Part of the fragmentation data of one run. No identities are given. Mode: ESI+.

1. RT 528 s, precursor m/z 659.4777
117.094 40
175.138 26
313.201 20
331.216 20
389.260 51
447.301 50
505.346 46
563.388 42
621.425 33
657.502 100

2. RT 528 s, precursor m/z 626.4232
479.001 4
541.022 6
603.420 6
603.927 5
623.043 62
623.377 3
623.418 5
624.045 18
624.421 4
626.424 100

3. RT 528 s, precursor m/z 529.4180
526.345 1
526.383 1
527.395 4
529.418 100

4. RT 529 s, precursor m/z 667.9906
117.095 30
389.264 38
447.302 41
505.345 30
524.516 100
563.387 51
664.444 40
664.488 32
665.497 97
666.453 48

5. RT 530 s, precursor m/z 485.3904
165.095 2
209.120 2
482.403 1
482.574 2
483.354 14
483.428 1
485.389 100

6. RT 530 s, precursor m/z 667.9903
117.093 22
389.259 28
459.329 41
505.339 21
524.511 100
525.518 41
664.468 56
665.452 53
665.501 88
666.459 44

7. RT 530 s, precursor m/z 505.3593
223.132 1
249.117 2
460.335 3
461.336 8
462.339 2
463.325 5
465.344 2
502.363 4
503.347 10
505.360 100

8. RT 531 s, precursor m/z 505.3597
249.115 3
460.347 2
461.336 5
462.349 1
463.333 4
502.351 4
502.395 2
502.857 2
503.376 8
505.359 100

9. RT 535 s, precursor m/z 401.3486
95.088 6
159.121 5
173.136 5
175.114 5
268.273 9
268.305 28
269.311 6
383.340 8
399.317 100
401.348 15

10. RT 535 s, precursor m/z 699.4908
117.092 1
349.192 2
447.305 1
459.330 3
696.472 2
696.966 1
697.478 6
697.539 1
697.979 3
699.492 100

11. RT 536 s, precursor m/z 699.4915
117.094 1
311.298 1
349.191 1
447.306 1
505.350 1
696.467 1
696.969 1
697.479 3
697.975 2
699.491 100

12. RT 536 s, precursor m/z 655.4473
305.163 5
337.111 27
338.117 19
339.115 6
632.443 4
652.082 4
652.438 12
652.759 4
653.448 18
655.445 100

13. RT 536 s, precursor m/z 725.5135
337.112 6
409.280 3
409.783 3
438.296 3
467.311 2
706.166 4
722.491 6
723.408 4
723.508 10
725.512 100

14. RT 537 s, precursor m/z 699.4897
175.137 1
349.191 1
389.256 1
447.302 1
505.347 1
696.467 1
696.975 1
697.473 2
697.972 1
699.490 100

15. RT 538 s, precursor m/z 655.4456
305.162 5
337.111 23
338.113 23
339.117 6
632.445 5
632.945 3
652.087 4
652.444 5
653.449 12
655.446 100

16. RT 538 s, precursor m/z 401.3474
87.028 4
157.104 4
159.120 5
175.116 5
268.305 12
383.337 5
398.341 5
399.217 4
399.316 100
401.349 24

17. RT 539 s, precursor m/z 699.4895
117.094 1
389.258 1
447.300 1
505.343 1
563.387 1
696.471 1
697.471 1
697.976 1
699.491 100

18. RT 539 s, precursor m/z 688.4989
117.093 100
175.137 61
389.255 54
447.304 91
505.347 76
563.388 58
621.428 57
679.472 57
685.489 72
686.469 51

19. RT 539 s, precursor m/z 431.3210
90.980 12
158.966 20
165.095 8
226.953 15
300.890 11
322.867 5
429.329 19
431.323 100

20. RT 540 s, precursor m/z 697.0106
117.094 25
175.137 26
389.257 25
447.300 18
505.348 25
563.387 19
621.430 14
693.466 100
694.469 76
695.477 48

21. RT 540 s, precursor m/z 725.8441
186.128 2
337.112 3
409.275 2
467.313 2
496.337 2
722.477 2
722.512 2
723.407 4
723.502 7
725.846 100

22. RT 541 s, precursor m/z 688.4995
117.094 82
175.137 61
313.205 52
389.258 69
447.301 88
505.344 100
563.384 58
621.427 45
679.474 51
685.492 61

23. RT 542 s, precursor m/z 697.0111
117.095 18
175.137 15
389.259 17
447.299 14
505.348 24
563.389 15
679.471 16
693.470 100
694.471 70
695.479 31

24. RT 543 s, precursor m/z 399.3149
87.031 4
268.305 19
269.310 4
397.297 6
399.317 100

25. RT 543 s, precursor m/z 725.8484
409.270 2
438.298 2
447.298 2
467.324 2
525.364 2
679.470 2
722.497 2
723.413 3
723.501 4
725.848 100

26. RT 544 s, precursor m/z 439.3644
109.104 6
121.105 4
123.120 5
149.098 5
191.148 4
301.222 7
436.405 14
437.240 7
437.353 7
439.363 100

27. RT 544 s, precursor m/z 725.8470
409.271 2
438.295 3
438.795 2
505.345 2
599.438 2
679.468 2
722.490 3
723.407 4
723.507 5
725.846 100

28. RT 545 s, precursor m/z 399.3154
161.135 3
268.305 14
397.308 4
397.389 4
399.316 100

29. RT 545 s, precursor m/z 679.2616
337.112 47
338.115 9
365.143 100
366.145 25
367.146 4
538.531 11
539.532 5
675.962 6
676.476 7
677.460 55

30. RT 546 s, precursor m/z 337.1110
298.320 3
335.188 11
337.110 100

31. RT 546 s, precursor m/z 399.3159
81.075 3
135.119 3
147.119 6
161.137 6
175.153 4
268.306 20
269.302 7
397.290 4
397.387 4
399.315 100

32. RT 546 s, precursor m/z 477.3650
474.331 6
475.312 11
475.350 13
475.812 3
477.363 100

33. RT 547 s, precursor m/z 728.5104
724.982 13
725.510 85
725.846 100
725.985 4
726.087 2
726.180 65
726.515 34
726.851 14
728.511 82

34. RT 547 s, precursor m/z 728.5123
117.094 2
599.439 2
724.981 10
725.511 71
725.846 82
725.985 3
726.181 56
726.514 28
726.849 12
728.512 100

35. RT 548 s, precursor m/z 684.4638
366.147 2
367.146 2
661.462 3
661.961 3
662.474 2
680.954 13
681.457 12
681.953 3
682.455 3
684.466 100

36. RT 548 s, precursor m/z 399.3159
135.120 3
147.115 3
268.305 19
397.293 3
397.338 4
399.315 100

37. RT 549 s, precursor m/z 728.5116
117.094 1
447.300 1
724.982 4
725.510 36
725.846 39
725.985 2
726.181 29
726.514 14
726.850 6
728.511 100

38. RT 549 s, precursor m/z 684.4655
366.147 2
367.147 2
661.463 5
661.967 4
662.473 2
680.954 11
681.454 8
681.957 2
682.469 3
684.466 100

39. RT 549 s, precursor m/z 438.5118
436.400 6
438.511 100

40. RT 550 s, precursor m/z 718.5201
117.094 88
175.137 63
389.256 100
409.274 49
438.295 54
447.301 81
467.317 43
505.341 76
563.390 53
715.543 74

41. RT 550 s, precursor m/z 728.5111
389.259 1
447.302 1
724.981 2
725.510 21
725.845 25
725.981 1
726.180 17
726.514 9
726.849 3
728.511 100

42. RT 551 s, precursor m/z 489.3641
233.119 100
234.123 16
235.132 11
251.126 4
487.368 43
489.364 33

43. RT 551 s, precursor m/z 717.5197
117.094 100
175.136 73
389.258 84
438.297 46
447.300 91
505.344 82
563.385 67
621.429 55
679.471 41
715.542 88

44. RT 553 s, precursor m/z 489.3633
231.106 2
233.119 100
234.122 13
235.134 11
240.923 4
308.910 2
486.361 3
487.368 66
489.365 28

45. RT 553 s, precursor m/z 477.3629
474.357 2
475.319 4
475.362 3
477.363 100

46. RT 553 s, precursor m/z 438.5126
436.408 8
438.511 100

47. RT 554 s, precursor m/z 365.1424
90.979 26
158.968 10
226.954 8
243.102 10
300.889 5
363.219 3
365.144 100

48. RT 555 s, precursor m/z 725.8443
117.093 2
337.111 3
389.258 3
447.301 5
505.343 3
563.387 2
621.429 2
679.472 2
723.405 2
725.844 100

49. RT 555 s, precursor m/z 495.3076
90.977 2
158.969 2
226.953 1
492.380 3
492.465 2
493.339 2
493.376 2
493.427 1
493.478 1
495.308 100

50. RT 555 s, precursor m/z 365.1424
90.979 18
105.035 6
158.966 15
226.955 5
243.104 7
363.223 4
365.143 100

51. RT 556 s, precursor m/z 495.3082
90.978 1
158.968 3
226.954 3
492.384 3
492.466 1
493.339 1
493.382 3
493.461 1
493.671 1
495.308 100

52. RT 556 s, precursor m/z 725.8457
389.259 2
409.275 2
438.296 2
447.301 3
496.339 2
525.364 2
667.337 2
723.405 9
723.516 2
725.846 100

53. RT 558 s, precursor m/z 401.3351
87.029 5
115.024 4
268.305 100
269.308 17
270.314 3
322.353 4
326.312 3
354.333 4
366.345 3
399.317 74

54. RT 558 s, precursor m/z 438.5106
186.221 2
270.318 2
436.280 1
436.402 5
438.512 100

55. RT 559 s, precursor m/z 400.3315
87.029 6
115.025 3
268.305 100
269.308 20
320.340 2
322.352 4
326.314 4
354.330 3
366.342 3
398.350 4

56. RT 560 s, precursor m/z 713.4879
117.093 3
389.257 2
409.274 2
447.299 3
467.321 2
496.339 3
690.491 4
690.990 3
711.548 3
713.488 100

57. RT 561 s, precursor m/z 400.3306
70.068 3
87.028 6
115.023 5
268.305 100
269.308 17
320.336 3
322.354 3
326.315 6
354.325 3
398.350 7

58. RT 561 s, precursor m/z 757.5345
117.093 1
233.179 1
447.298 1
505.344 1
621.426 1
754.517 1
755.521 1
755.572 1
757.533 100

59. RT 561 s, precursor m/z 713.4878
380.254 2
409.277 2
438.295 2
447.301 2
467.318 2
690.490 4
690.985 3
711.488 2
711.548 3
713.487 100

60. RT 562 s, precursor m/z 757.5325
117.093 1
389.256 1
447.302 1
505.339 1
621.427 1
755.577 1
757.532 100

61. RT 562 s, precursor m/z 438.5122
322.869 1
436.410 4
438.511 100

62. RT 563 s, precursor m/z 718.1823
262.259 83
263.263 22
409.273 28
438.295 37
447.301 24
467.320 36
496.339 24
714.494 100
714.995 57
715.541 36

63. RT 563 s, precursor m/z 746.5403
117.093 24
389.257 24
447.299 33
505.340 22
563.388 22
621.428 19
725.512 92
725.847 100
726.182 63
726.515 28

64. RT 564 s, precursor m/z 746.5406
117.094 27
175.135 18
389.258 30
447.299 27
505.345 27
725.511 95
725.847 100
726.179 58
726.513 23
744.522 22

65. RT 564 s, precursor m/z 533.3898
158.964 1
277.144 2
466.357 1
530.408 3
531.298 2
531.396 30
531.571 1
533.391 100

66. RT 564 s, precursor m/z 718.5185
262.258 100
380.254 65
409.273 73
438.296 92
467.317 83
496.338 86
525.362 52
714.996 62
715.497 54
715.541 74

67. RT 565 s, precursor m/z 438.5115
90.978 1
436.397 2
438.511 100

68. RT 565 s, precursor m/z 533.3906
249.111 1
262.258 1
277.148 1
337.116 1
530.394 1
530.497 1
531.395 24
531.571 1
531.889 1
533.391 100

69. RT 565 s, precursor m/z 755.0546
117.093 64
389.257 55
447.300 78
505.343 100
563.385 72
621.429 54
679.472 46
751.526 73
752.524 50
753.506 72

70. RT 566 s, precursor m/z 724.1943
409.275 29
438.291 26
447.302 17
467.317 25
621.432 19
720.492 50
720.997 82
721.499 100
722.003 18
722.498 39

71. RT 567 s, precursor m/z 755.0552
117.092 69
389.257 67
447.302 93
505.343 63
563.386 60
621.430 51
679.474 50
737.517 59
751.533 100
752.523 57

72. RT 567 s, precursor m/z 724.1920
409.276 23
438.294 31
467.319 28
496.341 19
679.472 22
720.493 60
720.997 100
721.502 83
721.997 19
722.498 36

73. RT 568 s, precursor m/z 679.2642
337.110 50
338.113 12
365.143 100
366.147 23
367.145 3
538.532 2
676.472 5
676.533 2
676.965 3
677.477 21

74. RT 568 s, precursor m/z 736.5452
117.094 3
264.274 2
282.284 6
554.526 6
555.528 2
733.501 7
734.506 4
734.838 2
734.999 3
736.546 100

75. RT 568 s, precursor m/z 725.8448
380.254 1
409.272 1
438.294 1
467.315 2
496.339 2
525.360 1
621.431 1
679.472 1
722.496 1
725.845 100

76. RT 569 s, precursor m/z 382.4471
214.258 3
382.448 100

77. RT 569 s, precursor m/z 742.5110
115.079 3
389.258 4
447.297 4
505.341 5
725.509 11
725.845 6
739.576 9
740.518 3
740.581 5
742.509 100

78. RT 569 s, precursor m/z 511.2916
142.942 100
144.935 3
160.954 3
508.470 4
508.592 6
509.327 42
509.596 5

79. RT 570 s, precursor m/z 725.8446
380.252 1
409.275 1
438.297 2
447.301 1
467.318 2
496.338 2
554.382 1
621.427 1
679.469 1
725.845 100

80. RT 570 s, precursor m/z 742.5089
447.301 1
679.471 1
719.506 2
720.006 2
725.507 5
725.846 4
739.571 5
740.542 2
740.588 3
742.508 100

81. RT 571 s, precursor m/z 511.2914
142.941 100
144.933 2
160.951 4
508.595 5
509.266 4
509.323 59
511.293 4

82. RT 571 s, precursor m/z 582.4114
142.941 17
144.943 3
164.924 62
166.922 4
267.162 6
348.900 3
579.437 10
579.906 3
580.460 59
582.414 100

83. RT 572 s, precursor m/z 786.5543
117.093 1
164.923 1
175.136 1
186.127 1
232.914 1
447.299 1
783.289 1
783.603 2
784.609 1
786.555 100

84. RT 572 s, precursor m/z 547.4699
142.941 10
291.160 2
337.113 8
338.116 2
477.366 9
509.323 4
545.390 15
545.453 38
545.548 2
547.471 100

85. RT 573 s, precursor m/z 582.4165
142.941 36
164.924 93
166.921 3
182.935 3
226.954 4
240.922 5
267.160 7
579.425 18
580.461 79
582.413 100

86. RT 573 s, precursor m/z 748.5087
725.511 87
725.845 100
726.179 69
726.514 38
726.850 13
727.184 6
744.853 14
745.188 19
745.526 18
745.860 9

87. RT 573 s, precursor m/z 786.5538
117.094 1
389.257 1
447.299 1
505.344 1
563.388 1
679.473 1
783.537 1
783.606 1
784.612 1
786.554 100

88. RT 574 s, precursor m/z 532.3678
261.152 17
262.152 4
275.131 5
275.165 36
276.171 9
529.320 4
529.386 8
530.380 13
530.501 5
532.368 100

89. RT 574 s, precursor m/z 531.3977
90.979 2
233.123 3
261.152 12
262.157 4
275.163 16
276.169 4
529.302 2
529.394 10
529.841 3
531.397 100

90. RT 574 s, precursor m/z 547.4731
142.942 11
291.198 2
337.110 8
477.367 8
478.370 2
544.439 2
545.398 15
545.455 31
545.897 3
547.471 100

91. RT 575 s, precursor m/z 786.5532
117.094 1
389.257 1
447.301 1
505.344 1
563.384 1
621.429 1
783.607 1
786.554 100

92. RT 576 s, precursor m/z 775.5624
117.093 100
175.136 61
389.257 93
447.302 100
505.342 75
563.386 50
621.427 55
679.474 56
772.034 46
772.539 68

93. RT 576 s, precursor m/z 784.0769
117.094 57
175.135 63
233.178 51
389.255 73
447.299 92
505.345 72
563.385 100
621.428 85
679.472 52
781.589 58

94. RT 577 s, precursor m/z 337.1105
335.190 13
337.110 100

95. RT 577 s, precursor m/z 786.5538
389.256 1
447.301 1
505.343 1
621.428 1
786.554 100

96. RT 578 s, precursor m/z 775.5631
117.093 65
175.136 36
389.256 67
447.298 55
505.344 53
563.384 61
621.426 53
772.031 100
772.535 95
773.038 51

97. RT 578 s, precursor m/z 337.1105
335.189 13
337.110 100

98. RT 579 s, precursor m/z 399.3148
261.115 2
397.293 3
399.314 100

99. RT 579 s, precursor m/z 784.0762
117.093 75
186.128 60
232.913 58
389.258 74
447.302 100
505.342 94
563.385 80
621.428 67
679.470 60
737.510 59

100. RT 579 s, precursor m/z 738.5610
447.300 5
525.358 5
734.837 7
735.171 9
735.509 18
736.146 9
736.496 15
736.828 7
737.007 7
738.562 100

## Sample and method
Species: Homo sapiens
Mass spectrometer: impact
Study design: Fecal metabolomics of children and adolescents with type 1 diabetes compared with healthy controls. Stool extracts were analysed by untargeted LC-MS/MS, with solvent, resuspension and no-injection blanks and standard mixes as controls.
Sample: material: feces; clinical group: healthy; method: C18 reverse phase, positive ESI, Bruker Maxis Impact; extract: methanol-water (1:1)
Project: SEED Grants - - Fecal
Tags: GNPS, SEED Grants, Metabolomics, Fecal
MassIVE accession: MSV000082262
